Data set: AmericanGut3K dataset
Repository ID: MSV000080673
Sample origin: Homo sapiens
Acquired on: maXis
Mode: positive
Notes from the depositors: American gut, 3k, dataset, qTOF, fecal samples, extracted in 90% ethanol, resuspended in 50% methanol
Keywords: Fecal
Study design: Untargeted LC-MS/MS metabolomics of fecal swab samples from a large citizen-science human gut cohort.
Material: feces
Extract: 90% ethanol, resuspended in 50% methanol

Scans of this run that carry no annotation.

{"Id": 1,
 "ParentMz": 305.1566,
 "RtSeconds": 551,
 "peak_list": [[305.1566, 100], [303.1386, 25], [257.2060, 12], [257.0386, 7], [262.8340, 7], [199.1374, 7], [235.2348, 7], [303.1039, 7], [119.0751, 6]]}

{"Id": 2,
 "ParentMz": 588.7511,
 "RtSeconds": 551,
 "peak_list": [[586.0386, 100], [215.1466, 99], [310.3143, 68], [133.0833, 66], [249.1652, 58], [570.8823, 54], [83.0509, 53], [348.7737, 53], [222.1416, 51], [287.1921, 50], [437.7940, 50], [135.0826, 49], [247.8316, 47], [430.3156, 43]]}

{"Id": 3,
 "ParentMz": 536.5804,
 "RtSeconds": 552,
 "peak_list": [[536.5806, 100], [282.2814, 75], [284.2997, 32], [198.9125, 18], [435.3317, 10], [281.2943, 10], [300.3079, 10], [353.0781, 9], [208.9096, 8], [534.3618, 8], [255.2272, 8], [299.3087, 8], [121.1008, 8], [250.2502, 8]]}

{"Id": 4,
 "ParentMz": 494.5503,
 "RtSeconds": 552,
 "peak_list": [[98.9843, 100], [435.3579, 21], [267.1730, 21], [453.3339, 11], [116.9969, 10], [187.0364, 9], [436.3646, 6], [220.1077, 5], [308.0816, 5], [413.3187, 5], [492.5625, 5], [435.2827, 4], [100.9869, 4], [188.0353, 4]]}

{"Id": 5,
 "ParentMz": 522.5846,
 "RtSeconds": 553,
 "peak_list": [[190.9012, 100], [190.8773, 22], [207.0318, 19], [87.0565, 18], [88.0472, 18], [98.9811, 18], [481.3665, 17], [222.1170, 16], [290.8310, 16], [316.2475, 15], [357.1390, 15], [520.5745, 15], [493.9257, 14], [117.0897, 13]]}

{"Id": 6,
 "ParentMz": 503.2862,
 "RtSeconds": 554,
 "peak_list": [[503.2850, 100], [501.3842, 20], [457.2848, 12], [163.1507, 9], [334.9216, 9], [91.0539, 7], [98.9825, 7], [338.0891, 6], [442.0236, 6], [328.2841, 6], [412.2620, 6], [501.3350, 6], [501.5202, 6], [140.9546, 5]]}

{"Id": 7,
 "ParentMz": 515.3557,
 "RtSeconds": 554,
 "peak_list": [[515.3503, 100], [512.5041, 15], [513.3284, 12], [82.9421, 7], [469.1020, 7], [351.1268, 6], [349.0558, 6], [176.9569, 6], [266.2746, 5], [310.3098, 5], [285.8600, 5], [224.1317, 4], [495.4879, 4], [284.2679, 4]]}

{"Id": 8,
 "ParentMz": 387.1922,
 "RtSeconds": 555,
 "peak_list": [[387.1959, 100], [385.2541, 42], [385.2867, 33], [385.2237, 24], [339.3480, 12], [338.3376, 9], [368.2607, 9], [341.1713, 9], [135.1041, 7], [344.2047, 7], [191.1726, 6], [321.3162, 6], [273.1518, 6], [274.2237, 6]]}

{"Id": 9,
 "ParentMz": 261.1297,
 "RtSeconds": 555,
 "peak_list": [[261.1314, 100], [175.0628, 7], [217.8811, 6], [150.1002, 5], [162.9982, 4], [188.0662, 4], [219.8803, 3], [257.1028, 3], [231.0271, 3]]}

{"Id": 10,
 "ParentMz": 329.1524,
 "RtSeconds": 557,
 "peak_list": [[137.1266, 100], [310.3055, 93], [311.1695, 90], [269.0797, 87], [89.0587, 80], [288.9721, 80], [283.1532, 77], [207.1427, 60], [80.9502, 57], [207.1161, 53]]}

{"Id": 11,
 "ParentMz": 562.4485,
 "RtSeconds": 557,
 "peak_list": [[310.3102, 100], [282.2806, 88], [559.3835, 29], [299.3077, 15], [309.3244, 14], [283.2878, 12], [311.3117, 12], [281.2951, 12], [327.3395, 10], [560.3858, 7], [515.3184, 5], [560.3217, 5], [125.0911, 5], [559.8584, 4]]}

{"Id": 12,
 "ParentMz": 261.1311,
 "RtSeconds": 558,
 "peak_list": [[261.1311, 100], [246.0604, 8], [232.1472, 5], [162.9930, 5], [175.0640, 5], [137.0609, 4], [259.1671, 4]]}

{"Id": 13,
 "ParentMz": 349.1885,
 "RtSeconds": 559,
 "peak_list": [[291.3117, 100], [212.1705, 69], [322.1606, 67], [333.2943, 59], [347.1192, 44]]}

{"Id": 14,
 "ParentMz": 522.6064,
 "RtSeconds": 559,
 "peak_list": [[522.6000, 100], [190.9035, 12], [520.5686, 8], [354.2713, 5], [251.0054, 4], [268.3057, 4], [353.2705, 4], [435.3612, 4], [163.0950, 3], [183.0969, 3], [504.3207, 3], [225.0355, 3], [201.1530, 3], [479.2803, 3]]}

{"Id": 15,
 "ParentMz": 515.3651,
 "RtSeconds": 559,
 "peak_list": [[512.4329, 100], [513.3361, 89], [137.1395, 87], [108.8751, 65], [85.1003, 56], [98.9820, 56], [290.8272, 56], [459.2643, 52], [513.2427, 52], [261.1540, 50], [190.9046, 48], [247.8147, 48], [253.2153, 48], [422.3018, 48]]}

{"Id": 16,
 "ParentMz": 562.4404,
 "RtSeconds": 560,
 "peak_list": [[282.2801, 100], [310.3107, 89], [562.4477, 66], [559.3825, 43], [560.3926, 27], [327.3430, 25], [283.2818, 19], [281.2974, 17], [299.3077, 14], [309.3280, 13], [559.5243, 12], [311.3165, 10], [559.3239, 10], [515.3243, 9]]}

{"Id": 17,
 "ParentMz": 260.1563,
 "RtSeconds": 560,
 "peak_list": [[90.9752, 100], [179.1541, 56], [231.0254, 55], [230.1540, 47], [175.0618, 31], [200.1096, 29]]}

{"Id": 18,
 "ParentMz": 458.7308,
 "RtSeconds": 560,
 "peak_list": [[190.9071, 100], [208.0139, 94], [418.9456, 84], [457.2039, 84], [270.2338, 75], [311.1825, 69], [322.9711, 69], [439.3391, 69], [389.2469, 66], [457.1667, 66], [353.2268, 62], [347.1408, 59], [293.1601, 56], [315.1851, 56]]}

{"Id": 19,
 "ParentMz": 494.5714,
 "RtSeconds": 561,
 "peak_list": [[494.5685, 100], [98.9842, 19], [267.1723, 4], [435.3604, 3], [116.9891, 2], [438.2197, 2], [436.3699, 2], [242.2806, 2], [375.2372, 1], [340.2804, 1], [112.1115, 1], [213.2116, 1], [399.1134, 1], [329.2881, 1]]}

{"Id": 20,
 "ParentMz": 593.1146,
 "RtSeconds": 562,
 "peak_list": [[117.0907, 100], [310.3076, 70], [244.1689, 41], [233.1742, 34], [311.3126, 23], [175.1324, 22], [137.1091, 20], [589.5557, 18], [300.0645, 16], [262.2030, 16], [590.4057, 16], [186.1164, 15], [309.3235, 13], [178.1415, 13]]}

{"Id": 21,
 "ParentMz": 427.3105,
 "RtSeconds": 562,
 "peak_list": [[340.2941, 100], [410.4349, 92], [324.3015, 81], [111.1073, 78], [261.0735, 69], [129.9068, 61], [180.1089, 58], [383.2566, 58], [165.0917, 56], [373.2052, 53], [353.0807, 47]]}

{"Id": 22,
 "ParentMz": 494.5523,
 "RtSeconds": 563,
 "peak_list": [[98.9843, 100], [267.1686, 19], [435.3561, 10], [242.2820, 8], [492.3885, 7], [99.0225, 6], [419.0543, 6], [492.5996, 6], [239.7711, 5], [330.6944, 5], [479.8690, 5], [277.2273, 5], [100.9885, 4], [380.1115, 4]]}

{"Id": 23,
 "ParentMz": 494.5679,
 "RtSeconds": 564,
 "peak_list": [[494.5658, 100], [98.9845, 26], [267.1705, 6], [435.3563, 3], [436.3649, 2], [268.1781, 2], [97.0997, 2], [99.9887, 1], [298.7678, 1], [188.0496, 1], [421.2474, 1], [492.5625, 1], [457.3308, 1], [357.0611, 1]]}

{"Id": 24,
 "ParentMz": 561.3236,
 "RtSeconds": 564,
 "peak_list": [[561.3224, 100], [559.3752, 98], [282.2780, 38], [124.0856, 30], [310.3116, 29], [515.3173, 10], [125.0905, 10], [309.3224, 8], [435.9597, 7], [559.5111, 6], [311.2982, 6], [419.2383, 6], [115.0764, 6], [542.8072, 6]]}

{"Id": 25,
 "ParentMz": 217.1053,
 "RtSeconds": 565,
 "peak_list": [[217.1058, 100], [203.1330, 9], [160.0736, 8], [133.0670, 8], [133.9274, 5]]}

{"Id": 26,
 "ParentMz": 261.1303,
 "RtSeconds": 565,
 "peak_list": [[261.1321, 100], [175.0595, 15], [200.1953, 8], [198.0960, 6]]}

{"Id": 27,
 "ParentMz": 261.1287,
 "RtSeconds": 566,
 "peak_list": [[261.1302, 100], [199.0297, 5], [170.0602, 5], [135.0004, 4], [146.0553, 3], [175.0696, 3], [246.9626, 3]]}

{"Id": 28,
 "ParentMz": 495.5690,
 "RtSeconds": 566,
 "peak_list": [[495.5704, 100], [98.9841, 63], [267.1715, 12], [435.3571, 9], [268.1745, 8], [116.9948, 6], [475.3954, 6], [270.3212, 5], [242.2824, 5], [284.8090, 4], [436.3555, 4], [145.0903, 4], [437.2504, 4], [440.7016, 4]]}

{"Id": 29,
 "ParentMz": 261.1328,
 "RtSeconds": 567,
 "peak_list": [[185.1335, 100], [231.0251, 100], [165.0914, 79]]}

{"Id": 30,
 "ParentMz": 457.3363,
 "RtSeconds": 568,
 "peak_list": [[457.3404, 100], [455.3331, 20], [455.1937, 8], [367.1832, 5], [121.0188, 5], [425.1348, 4], [233.1742, 4], [153.0005, 4], [90.0549, 4], [455.5217, 3], [347.2711, 3], [325.1032, 3], [353.2347, 3], [455.4017, 3]]}

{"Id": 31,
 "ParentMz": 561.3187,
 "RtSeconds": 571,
 "peak_list": [[559.3770, 100], [561.3231, 81], [124.0873, 42], [282.2835, 33], [310.3111, 31], [559.4963, 17], [125.0865, 15], [479.3358, 13], [435.3662, 10], [557.7184, 9], [558.3079, 9], [558.4157, 8], [269.2038, 7], [486.0964, 7]]}

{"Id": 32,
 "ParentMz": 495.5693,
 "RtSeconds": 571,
 "peak_list": [[495.5688, 100], [98.9854, 28], [267.1702, 11], [435.3555, 10], [242.2826, 6], [457.3376, 5], [493.2276, 4], [453.3300, 4], [87.0444, 3], [189.0313, 3], [270.9192, 3], [98.9274, 2], [492.5516, 2], [139.0226, 2]]}

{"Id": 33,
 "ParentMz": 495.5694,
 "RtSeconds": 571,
 "peak_list": [[495.5694, 100], [98.9844, 71], [267.1710, 19], [116.9933, 8], [435.3575, 7], [457.3459, 5], [493.2277, 4], [406.1698, 4], [436.3698, 4], [492.5201, 4], [493.5492, 3], [467.6854, 3], [408.7892, 3], [409.2592, 3]]}

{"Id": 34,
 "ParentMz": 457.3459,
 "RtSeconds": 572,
 "peak_list": [[457.3407, 100], [455.3493, 13], [455.1985, 10], [208.8990, 9], [124.0883, 8], [455.3271, 8], [128.1139, 8], [164.0782, 8], [137.0057, 6], [355.2172, 6], [444.8392, 6], [158.1321, 5], [177.0867, 5], [363.2947, 5]]}

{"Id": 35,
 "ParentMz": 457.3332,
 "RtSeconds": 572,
 "peak_list": [[455.3469, 100], [190.9013, 98], [444.7288, 88], [455.2866, 76], [442.2151, 69], [108.1129, 63], [415.0196, 55], [132.0015, 53], [154.9976, 51], [283.1499, 49], [161.1215, 45], [275.1729, 43], [454.4277, 43], [289.1691, 39]]}

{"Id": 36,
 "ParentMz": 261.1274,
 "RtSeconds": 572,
 "peak_list": [[261.1301, 100], [233.0827, 10], [245.1181, 7], [161.1285, 7], [140.0918, 6], [189.0739, 6], [135.0802, 5], [175.0672, 4], [245.1463, 4], [231.0261, 3]]}

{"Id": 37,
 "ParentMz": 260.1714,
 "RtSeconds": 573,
 "peak_list": [[90.9764, 100], [135.0806, 43], [215.1405, 37]]}

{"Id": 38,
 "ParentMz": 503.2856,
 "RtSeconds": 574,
 "peak_list": [[503.2838, 100], [501.3383, 10], [445.4446, 10], [268.2930, 9], [399.2385, 8], [400.2365, 8], [457.2636, 8], [170.9614, 8], [337.1649, 8], [182.0880, 7], [168.0721, 7], [457.1983, 7], [338.9656, 6], [242.2505, 5]]}

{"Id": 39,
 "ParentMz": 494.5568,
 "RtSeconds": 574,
 "peak_list": [[98.9840, 100], [435.3582, 24], [267.1721, 11], [175.1501, 8], [436.3549, 8], [492.4981, 6], [471.4672, 6], [116.9939, 6], [435.3118, 6], [453.3418, 5], [100.9898, 5], [283.1769, 5], [304.9694, 5], [475.3427, 5]]}

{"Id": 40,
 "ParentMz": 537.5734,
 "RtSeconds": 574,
 "peak_list": [[537.5801, 100], [284.2949, 27], [282.2825, 9], [285.2962, 4], [281.3017, 2], [354.3730, 2], [101.0700, 2], [283.2824, 2], [534.3746, 2], [286.3019, 1], [386.9384, 1], [535.5702, 1]]}

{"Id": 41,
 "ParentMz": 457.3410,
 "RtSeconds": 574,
 "peak_list": [[457.3355, 100], [155.0030, 7], [302.7970, 6], [208.8987, 6], [161.1333, 5], [289.1177, 5], [455.3011, 5], [132.9795, 4], [289.9570, 4], [123.1180, 4], [159.0853, 4], [173.9987, 4], [452.8023, 3]]}

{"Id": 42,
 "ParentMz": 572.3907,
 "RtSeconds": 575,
 "peak_list": [[572.3950, 100], [552.5322, 65], [570.5403, 45], [569.3250, 31], [570.5974, 27], [555.4897, 25], [87.0430, 23], [570.4223, 22], [285.2936, 20], [226.2169, 17], [200.1237, 16], [228.2074, 16], [569.7188, 16], [569.4181, 14]]}

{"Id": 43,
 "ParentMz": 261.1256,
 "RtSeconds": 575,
 "peak_list": [[130.0043, 100], [233.9036, 88], [244.8913, 88], [148.0534, 66], [219.1413, 66], [175.0619, 59], [218.1412, 59], [214.1099, 49], [146.0624, 44]]}

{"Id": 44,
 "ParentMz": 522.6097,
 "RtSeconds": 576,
 "peak_list": [[190.9009, 100], [479.3191, 89], [98.9841, 57], [480.3212, 43], [239.1581, 42], [481.5090, 39], [210.9136, 38], [192.9155, 35], [96.0270, 33], [208.9053, 32], [238.2635, 31], [363.0824, 31], [191.9015, 29], [168.9254, 28]]}

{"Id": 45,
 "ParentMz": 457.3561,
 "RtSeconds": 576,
 "peak_list": [[422.2638, 100], [289.1528, 92], [455.1910, 53], [291.8432, 45], [115.0577, 44], [292.1164, 41], [154.0635, 38], [254.1450, 38], [123.0143, 37], [171.0126, 37], [288.2543, 36], [455.2541, 32], [132.0033, 30], [352.9949, 30]]}

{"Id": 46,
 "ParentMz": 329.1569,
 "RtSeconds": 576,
 "peak_list": [[329.1571, 100], [162.9088, 11], [227.2113, 7], [241.2870, 6], [327.3431, 6], [158.9658, 6], [327.2357, 5], [268.2958, 5], [283.1626, 5]]}

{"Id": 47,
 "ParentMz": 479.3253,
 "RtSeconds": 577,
 "peak_list": [[98.9834, 100], [479.3213, 89], [267.1717, 19], [228.2367, 13], [311.1337, 11], [89.0589, 10], [268.1735, 8], [203.1257, 7], [256.2605, 7], [421.2392, 7], [265.2205, 6], [476.1909, 6], [246.1479, 6], [309.0967, 6]]}

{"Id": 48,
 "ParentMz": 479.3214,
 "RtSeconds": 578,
 "peak_list": [[479.3224, 100], [98.9844, 51], [311.1316, 11], [267.1708, 9], [124.9393, 8], [436.3622, 5], [100.9886, 5], [256.2596, 5], [133.0845, 5], [138.9105, 5], [268.1884, 4], [311.8877, 4], [277.2437, 4], [477.2727, 3]]}

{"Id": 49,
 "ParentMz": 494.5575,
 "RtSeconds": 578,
 "peak_list": [[98.9852, 100], [267.1720, 48], [435.3545, 48], [242.2876, 29], [430.2030, 14], [492.1607, 12], [119.0876, 11], [149.1255, 11], [145.0485, 11], [254.0445, 11], [482.3036, 11], [98.9469, 10], [475.3723, 10], [492.5476, 9]]}

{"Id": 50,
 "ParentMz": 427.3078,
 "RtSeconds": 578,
 "peak_list": [[427.3018, 100], [244.0041, 8], [147.0927, 7], [284.9907, 7], [311.2643, 6], [425.2897, 5], [90.9768, 5], [111.1225, 5], [162.0516, 5], [386.8900, 4], [259.1344, 4], [165.0862, 4], [408.3783, 4], [425.2148, 3]]}

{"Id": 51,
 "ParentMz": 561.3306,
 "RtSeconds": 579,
 "peak_list": [[561.3250, 100], [559.3782, 98], [559.5184, 41], [124.0852, 19], [310.3200, 16], [282.2729, 15], [282.2944, 11], [227.2039, 9], [559.2864, 7], [230.0670, 6], [517.3055, 6], [559.7908, 6], [532.3178, 6], [109.1062, 6]]}

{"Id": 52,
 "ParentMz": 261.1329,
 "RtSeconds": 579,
 "peak_list": [[261.1309, 100], [175.0633, 8], [90.9774, 6], [161.0851, 6], [138.1001, 5], [188.0645, 4], [142.0771, 3], [185.1034, 3]]}

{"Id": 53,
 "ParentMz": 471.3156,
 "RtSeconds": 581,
 "peak_list": [[239.1319, 100], [409.1931, 95], [468.2322, 90], [461.2618, 87], [469.2253, 87], [469.4527, 85], [90.9803, 82], [469.3206, 80], [277.2184, 70], [271.1726, 67], [87.0419, 60], [235.2015, 60], [121.0242, 57], [217.1999, 55]]}

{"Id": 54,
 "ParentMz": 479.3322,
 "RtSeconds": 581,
 "peak_list": [[98.9839, 100], [435.3601, 37], [267.1689, 28], [116.9966, 14], [401.3172, 12], [229.0254, 11], [142.9436, 10], [283.0311, 10], [436.3662, 10], [223.1718, 10], [209.0815, 10], [311.1023, 9], [311.1400, 9], [383.2099, 9]]}

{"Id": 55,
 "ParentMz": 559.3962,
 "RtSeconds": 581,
 "peak_list": [[124.0874, 100], [556.3854, 86], [557.3618, 80], [515.3359, 49], [311.2953, 41], [87.0446, 40], [380.1364, 40], [284.2995, 35], [284.0561, 34], [505.4539, 33], [556.5299, 33], [320.1349, 31], [557.4493, 31], [184.8849, 29]]}

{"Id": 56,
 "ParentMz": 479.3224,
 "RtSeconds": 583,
 "peak_list": [[479.3226, 100], [98.9841, 33], [311.1392, 8], [267.1709, 6], [116.9972, 5], [190.9095, 4], [436.3426, 4], [265.1575, 4], [311.1061, 3], [477.2661, 3], [476.2894, 3], [256.2953, 3], [313.1429, 3], [345.1136, 3]]}

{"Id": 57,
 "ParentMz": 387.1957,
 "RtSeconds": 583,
 "peak_list": [[387.1977, 100], [385.2523, 39], [341.1954, 12], [80.9494, 9], [371.2224, 6], [89.0529, 6], [369.0814, 5], [384.1093, 5], [273.1592, 4], [329.2135, 4], [123.0735, 4], [367.2590, 3], [367.8266, 3]]}

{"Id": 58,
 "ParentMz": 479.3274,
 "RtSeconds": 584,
 "peak_list": [[479.3244, 100], [98.9849, 29], [267.1737, 12], [124.9389, 11], [116.9972, 6], [477.2835, 5], [200.9041, 5], [311.1382, 5], [435.3656, 4], [200.0796, 4], [235.0985, 4], [280.2022, 4], [473.2518, 3], [157.1213, 3]]}

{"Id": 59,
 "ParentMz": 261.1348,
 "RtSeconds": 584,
 "peak_list": [[261.1337, 100], [146.0600, 8], [231.0260, 8], [147.0657, 6], [216.0990, 5]]}

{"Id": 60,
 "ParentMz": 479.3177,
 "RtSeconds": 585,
 "peak_list": [[479.3228, 100], [98.9834, 28], [311.1353, 9], [124.9370, 7], [179.1083, 6], [477.4021, 5], [137.1341, 4], [476.2799, 4], [313.1433, 4], [140.0067, 3], [149.1309, 3], [173.0147, 3], [396.9790, 3], [465.4089, 3]]}

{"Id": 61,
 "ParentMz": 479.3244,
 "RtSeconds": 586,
 "peak_list": [[479.3230, 100], [98.9832, 15], [267.1747, 9], [435.3556, 7], [311.1378, 5], [124.9379, 4], [128.8430, 4], [436.3602, 3], [421.0541, 3], [90.0573, 3], [318.9364, 3], [434.7176, 3], [321.1137, 3], [333.1766, 3]]}

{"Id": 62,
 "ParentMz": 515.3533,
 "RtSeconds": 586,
 "peak_list": [[515.3571, 100], [512.5052, 18], [513.3756, 10], [362.7831, 7], [513.5031, 6], [257.2660, 5], [176.9544, 5], [260.2321, 4], [311.1615, 4], [350.1695, 4], [354.8087, 4], [239.1274, 3], [479.3007, 3], [513.2172, 3]]}

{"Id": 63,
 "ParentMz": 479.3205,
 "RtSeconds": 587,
 "peak_list": [[479.3235, 100], [98.9842, 31], [311.1361, 6], [124.9358, 5], [435.3684, 5], [116.9925, 3], [436.3619, 3], [476.3297, 3], [142.9494, 2], [475.4357, 2], [267.1400, 2], [284.3276, 2], [364.1668, 2], [98.9448, 2]]}

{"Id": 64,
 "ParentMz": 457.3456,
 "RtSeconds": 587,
 "peak_list": [[457.3406, 100], [152.9988, 6], [375.1757, 6], [286.9795, 5], [326.9170, 5], [133.0850, 4], [187.0148, 4], [191.0665, 4], [377.0193, 3], [191.9069, 3], [244.8490, 3], [369.2334, 3], [454.6506, 3]]}

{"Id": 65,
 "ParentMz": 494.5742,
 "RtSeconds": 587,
 "peak_list": [[98.9830, 100], [267.1700, 38], [87.0453, 23], [435.3596, 23], [453.3360, 19], [457.3528, 14], [229.0862, 13], [116.9972, 13], [90.9764, 11], [158.9624, 11], [375.2503, 11], [269.3053, 10], [268.1760, 10], [431.7455, 10]]}

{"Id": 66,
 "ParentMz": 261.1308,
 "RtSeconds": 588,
 "peak_list": [[261.1312, 100], [218.1019, 5], [159.0713, 4], [202.8627, 4], [178.1090, 3]]}

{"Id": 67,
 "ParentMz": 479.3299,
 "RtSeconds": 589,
 "peak_list": [[479.3231, 100], [98.9840, 34], [124.9368, 10], [311.1351, 5], [285.1936, 4], [419.2594, 4], [383.3639, 4], [267.1730, 4], [147.1225, 3], [168.0995, 3], [241.2137, 3], [312.1363, 3], [436.0284, 3], [440.2875, 2]]}

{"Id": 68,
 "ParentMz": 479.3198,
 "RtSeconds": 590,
 "peak_list": [[479.3239, 100], [98.9840, 22], [311.1414, 9], [435.3620, 6], [124.9384, 5], [267.1741, 5], [476.3378, 3], [141.0892, 3], [242.2839, 3], [282.2653, 3], [352.7613, 3], [283.2649, 2], [254.9819, 2], [343.1891, 2]]}

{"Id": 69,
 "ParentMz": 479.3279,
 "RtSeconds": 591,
 "peak_list": [[479.3232, 100], [98.9847, 33], [311.1376, 11], [124.9377, 6], [435.3508, 5], [477.2520, 5], [175.1423, 4], [228.1095, 4], [87.0457, 3], [311.0701, 3], [80.9476, 3], [211.0586, 2], [461.3918, 2], [198.0091, 2]]}

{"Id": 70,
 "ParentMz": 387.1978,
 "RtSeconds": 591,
 "peak_list": [[387.1950, 100], [385.2542, 49], [341.1909, 22], [385.2203, 11], [186.0282, 8], [283.1535, 7], [177.1296, 7], [299.0652, 7], [385.2991, 6], [342.1735, 5], [339.3488, 4]]}

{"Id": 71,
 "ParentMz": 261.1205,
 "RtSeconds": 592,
 "peak_list": [[261.1309, 100], [260.1698, 18], [260.9998, 8], [260.0879, 5], [260.2408, 4]]}

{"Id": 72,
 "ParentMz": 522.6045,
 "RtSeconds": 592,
 "peak_list": [[479.3241, 100], [190.9008, 43], [87.0550, 34], [519.3337, 25], [115.0732, 20], [193.1032, 18], [140.0768, 16], [506.6923, 15], [270.3104, 15], [480.3134, 13], [341.2343, 12], [270.2738, 12], [345.1699, 11], [478.4909, 11]]}

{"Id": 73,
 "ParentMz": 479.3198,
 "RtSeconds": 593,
 "peak_list": [[479.3241, 100], [98.9833, 25], [124.9342, 9], [311.1339, 6], [138.9060, 3], [247.8374, 3], [190.8973, 3], [459.2867, 3], [477.2829, 3], [191.1037, 2], [420.1040, 2], [465.3649, 2], [205.1050, 2], [268.1727, 2]]}

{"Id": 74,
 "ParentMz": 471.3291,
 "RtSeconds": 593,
 "peak_list": [[471.3301, 100], [468.5341, 14], [469.3199, 8], [430.3994, 7], [333.2266, 5], [251.0420, 5], [135.9706, 5], [87.0703, 4], [132.1008, 4], [427.8814, 4], [147.1149, 4], [343.7153, 4], [353.1523, 4], [163.1101, 3]]}

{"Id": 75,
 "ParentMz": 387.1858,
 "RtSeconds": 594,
 "peak_list": [[385.2556, 100], [385.2869, 54], [80.9478, 18], [177.1102, 18], [342.1993, 17], [283.1502, 14], [341.1914, 14], [375.8022, 14], [385.2194, 14], [295.0763, 11], [322.9748, 11], [181.1261, 10], [308.3130, 9], [158.9646, 8]]}

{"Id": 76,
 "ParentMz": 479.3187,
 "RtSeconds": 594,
 "peak_list": [[311.1375, 100], [98.9860, 59], [341.2345, 26], [477.2396, 23], [435.3477, 18], [158.0677, 17], [476.5081, 17], [116.9929, 16], [81.0716, 15], [311.0793, 14], [411.2150, 14], [124.9374, 12], [167.0699, 12], [184.8887, 12]]}

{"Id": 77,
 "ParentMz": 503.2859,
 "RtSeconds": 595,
 "peak_list": [[503.2878, 100], [501.3331, 38], [457.2880, 21], [485.3475, 10], [253.1167, 8], [501.4093, 8], [168.0760, 6], [269.1347, 6], [354.9799, 5], [80.9490, 5], [116.1139, 5], [399.2340, 5], [117.0970, 5], [219.1401, 5]]}

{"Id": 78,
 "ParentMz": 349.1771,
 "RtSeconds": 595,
 "peak_list": [[349.1804, 100], [346.9697, 15], [315.1940, 13], [95.0849, 10], [305.2668, 10], [132.9928, 10], [347.1174, 7], [271.1622, 6], [307.1347, 6], [151.1497, 6], [211.1296, 6]]}

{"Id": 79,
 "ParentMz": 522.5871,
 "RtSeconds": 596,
 "peak_list": [[479.3220, 100], [323.8563, 22], [207.1730, 19], [483.1642, 19], [206.9101, 17], [408.0241, 16], [270.3159, 16], [98.9844, 15], [190.9011, 15], [264.1772, 15], [515.3228, 14], [519.2609, 14], [217.1013, 13], [285.2879, 13]]}

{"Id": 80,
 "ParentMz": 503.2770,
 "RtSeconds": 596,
 "peak_list": [[457.2805, 100], [501.3300, 32], [443.0241, 21], [107.9661, 19], [464.9879, 17], [119.0916, 17], [337.9919, 17], [458.3458, 17], [248.1198, 16], [438.1967, 16], [373.1313, 15], [359.3385, 14], [435.1393, 13], [437.1889, 13]]}

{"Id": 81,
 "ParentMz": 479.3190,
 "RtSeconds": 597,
 "peak_list": [[479.3221, 100], [311.1393, 13], [98.9834, 7], [267.1761, 6], [151.1522, 4], [139.0743, 4], [310.9618, 4], [438.2333, 4], [159.0760, 3], [176.1531, 3], [248.2185, 3], [465.2595, 3], [312.1368, 3], [475.1679, 3]]}

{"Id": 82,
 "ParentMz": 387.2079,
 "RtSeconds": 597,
 "peak_list": [[385.2509, 100], [341.1880, 34], [118.0881, 26], [265.2231, 25], [329.9962, 19], [217.0830, 19], [218.9121, 19], [342.1876, 19], [249.9062, 15], [283.1485, 15], [339.1802, 15]]}

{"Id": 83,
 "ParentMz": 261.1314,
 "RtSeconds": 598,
 "peak_list": [[261.1322, 100], [216.1422, 7], [245.1447, 5], [190.8665, 5], [192.9962, 4], [90.9781, 4], [119.0883, 4]]}

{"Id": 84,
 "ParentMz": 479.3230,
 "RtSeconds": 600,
 "peak_list": [[479.3240, 100], [311.1359, 13], [98.9826, 6], [121.1033, 4], [435.3327, 4], [80.9478, 3], [190.9065, 3], [312.9887, 3], [177.1180, 3], [419.3515, 2], [351.3004, 2], [460.9416, 2], [143.0831, 2], [294.9859, 2]]}

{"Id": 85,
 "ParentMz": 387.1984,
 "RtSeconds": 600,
 "peak_list": [[387.1994, 100], [341.1894, 21], [385.2541, 20], [385.2999, 20], [207.0308, 6], [144.0173, 5], [163.1526, 5], [283.1581, 5], [304.9730, 4], [177.0992, 4], [216.9252, 4], [217.0117, 4]]}

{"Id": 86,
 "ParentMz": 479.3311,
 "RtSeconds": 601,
 "peak_list": [[479.3239, 100], [98.9837, 15], [311.1485, 4], [115.0749, 3], [477.2519, 3], [361.1619, 3], [477.2913, 3], [99.1149, 3], [205.0464, 2], [140.8999, 2], [86.1042, 2], [419.2185, 2], [80.9491, 2], [116.9912, 2]]}

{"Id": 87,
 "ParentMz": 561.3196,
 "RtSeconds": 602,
 "peak_list": [[561.3248, 100], [559.3823, 89], [559.5194, 25], [515.3261, 15], [559.3154, 6], [521.0817, 5], [226.9521, 5], [558.3685, 5], [96.0543, 4], [309.3239, 4], [80.9506, 4], [310.3231, 4], [516.3132, 3], [227.2295, 3]]}

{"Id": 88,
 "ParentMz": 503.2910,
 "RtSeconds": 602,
 "peak_list": [[501.3394, 100], [353.1599, 56], [457.0310, 52], [165.9259, 49], [462.9627, 43], [169.0438, 40], [192.0223, 40], [251.2047, 38], [308.1971, 33], [457.2707, 32], [500.9733, 30], [335.1278, 29], [436.2559, 29], [496.8839, 29]]}

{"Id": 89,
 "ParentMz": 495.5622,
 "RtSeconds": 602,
 "peak_list": [[495.5691, 100], [493.2154, 8], [158.9632, 6], [98.9824, 5], [493.5549, 4], [87.0450, 4], [189.1682, 3], [129.0576, 3], [176.9740, 3], [426.8153, 3], [203.1310, 3], [109.1037, 3], [342.7756, 3], [288.9444, 2]]}

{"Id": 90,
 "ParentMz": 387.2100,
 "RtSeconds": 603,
 "peak_list": [[385.2519, 100], [341.1920, 53], [385.3018, 28], [184.8918, 18], [346.9923, 18], [308.1815, 16], [216.9236, 16], [177.1166, 14], [339.3467, 14], [356.2564, 14], [218.9156, 14], [285.1804, 13], [259.0541, 12], [322.3191, 12]]}

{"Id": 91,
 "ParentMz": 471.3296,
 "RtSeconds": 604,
 "peak_list": [[471.3300, 100], [468.5551, 6], [469.0746, 5], [233.1053, 4], [269.0081, 4], [467.5284, 4], [392.0999, 4], [87.0405, 4], [80.9484, 3], [171.1343, 3], [427.2815, 3], [451.3699, 3], [469.2190, 3], [419.2406, 3]]}
